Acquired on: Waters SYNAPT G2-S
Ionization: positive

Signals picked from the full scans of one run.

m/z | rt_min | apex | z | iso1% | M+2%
179.118 | 9.71 | 2.4e2 | - | - | -
647.483 | 9.76 | 1.3e3 | - | - | -
199.181 | 9.76 | 1.3e3 | - | - | -
274.172 | 9.76 | 6.6e2 | - | - | -
114.066 | 9.76 | 5.1e2 | - | - | -
280.097 | 9.76 | 4.7e2 | - | - | -
249.146 | 9.76 | 4.1e2 | - | - | -
613.514 | 9.76 | 3.6e2 | - | - | -
113.072 | 9.76 | 3.0e2 | - | - | -
813.607 | 9.76 | 2.9e2 | - | - | -
269.137 | 9.76 | 2.0e2 | - | - | -
790.644 | 9.84 | 5.3e2 | - | - | -
308.207 | 9.84 | 4.7e2 | - | - | -
259.115 | 9.84 | 4.7e2 | - | - | -
541.455 | 9.84 | 3.8e2 | - | - | -
132.079 | 9.84 | 2.9e2 | - | - | -
501.375 | 9.90 | 9.0e2 | - | - | -
816.650 | 9.90 | 4.1e2 | - | - | -
843.693 | 9.90 | 4.0e2 | - | - | -
378.899 | 9.90 | 3.7e2 | - | - | -
677.477 | 9.90 | 2.9e2 | - | - | -
779.686 | 9.90 | 2.4e2 | - | - | -
144.983 | 9.98 | 1.6e3 | - | - | -
150.128 | 9.98 | 5.7e2 | - | - | -
285.130 | 9.98 | 5.4e2 | - | - | -
759.643 | 9.98 | 4.6e2 | - | - | -
662.500 | 9.98 | 2.5e2 | - | - | -
786.594 | 9.98 | 2.1e2 | - | - | -
146.981 | 10.03 | 8.6e2 | - | - | -
272.152 | 10.03 | 4.3e2 | - | - | -
136.087 | 10.03 | 3.7e2 | - | - | -
302.144 | 10.03 | 3.0e2 | - | - | -
455.333 | 10.03 | 2.6e2 | - | - | -
549.412 | 10.09 | 9.4e2 | - | - | -
284.294 | 10.09 | 6.1e2 | - | - | -
200.237 | 10.09 | 5.5e2 | - | - | -
456.839 | 10.09 | 3.8e2 | - | - | -
206.129 | 10.09 | 3.4e2 | - | - | -
383.183 | 10.09 | 3.1e2 | - | - | -
279.156 | 10.09 | 3.0e2 | - | - | -
774.592 | 10.09 | 2.9e2 | - | - | -
277.140 | 10.09 | 2.8e2 | - | - | -
814.620 | 10.09 | 2.4e2 | - | - | -
316.182 | 10.09 | 2.2e2 | - | - | -
235.167 | 10.09 | 2.0e2 | - | - | -
271.188 | 10.17 | 9.4e2 | - | - | -
785.662 | 10.17 | 8.5e2 | - | - | -
441.297 | 10.17 | 7.5e2 | - | - | -
688.627 | 10.17 | 6.0e2 | - | - | -
759.649 | 10.17 | 5.3e2 | 1 | 66 | -
109.076 | 10.17 | 4.7e2 | - | - | -
229.105 | 10.17 | 4.2e2 | - | - | -
699.513 | 10.17 | 4.1e2 | - | - | -
251.125 | 10.17 | 4.1e2 | - | - | -
134.071 | 10.17 | 4.0e2 | - | - | -
641.509 | 10.17 | 3.9e2 | - | - | -
193.132 | 10.17 | 3.8e2 | - | - | -
261.146 | 10.17 | 3.7e2 | - | - | -
743.522 | 10.17 | 3.3e2 | - | - | -
263.162 | 10.17 | 3.2e2 | - | - | -
828.705 | 10.17 | 3.1e2 | - | - | -
199.095 | 10.17 | 2.7e2 | - | - | -
206.190 | 10.17 | 2.1e2 | - | - | -
203.130 | 10.17 | 1.9e2 | - | - | -
427.339 | 10.23 | 1.6e3 | - | - | -
471.365 | 10.23 | 1.3e3 | - | - | -
355.069 | 10.23 | 1.1e3 | - | - | -
687.624 | 10.23 | 6.8e2 | - | - | -
806.723 | 10.23 | 5.8e2 | - | - | -
157.084 | 10.23 | 5.5e2 | - | - | -
176.119 | 10.23 | 5.0e2 | - | - | -
782.715 | 10.23 | 3.5e2 | - | - | -
258.279 | 10.23 | 3.4e2 | - | - | -
839.697 | 10.23 | 3.1e2 | - | - | -
123.100 | 10.23 | 3.0e2 | - | - | -
155.155 | 10.23 | 2.8e2 | - | - | -
329.230 | 10.23 | 2.7e2 | - | - | -
349.181 | 10.23 | 2.1e2 | - | - | -
759.220 | 10.23 | 2.1e2 | - | - | -
257.136 | 10.31 | 1.2e3 | - | - | -
745.594 | 10.31 | 6.7e2 | - | - | -
273.094 | 10.31 | 4.4e2 | - | - | -
691.505 | 10.31 | 3.9e2 | - | - | -
813.616 | 10.31 | 2.9e2 | - | - | -
356.285 | 10.31 | 2.3e2 | - | - | -
331.209 | 10.36 | 8.5e2 | - | - | -
610.182 | 10.36 | 5.4e2 | - | - | -
811.602 | 10.36 | 3.9e2 | - | - | -
138.092 | 10.36 | 3.6e2 | - | - | -
743.584 | 10.36 | 2.6e2 | - | - | -
524.360 | 10.44 | 1.4e3 | - | - | -
788.603 | 10.44 | 8.2e2 | - | - | -
323.184 | 10.44 | 3.5e2 | - | - | -
178.134 | 10.44 | 3.4e2 | - | - | -
151.087 | 10.44 | 3.3e2 | - | - | -
120.081 | 10.44 | 3.1e2 | - | - | -
167.093 | 10.44 | 2.6e2 | - | - | -
312.259 | 10.44 | 2.6e2 | - | - | -
795.578 | 10.44 | 2.3e2 | - | - | -
612.181 | 10.44 | 2.2e2 | - | - | -
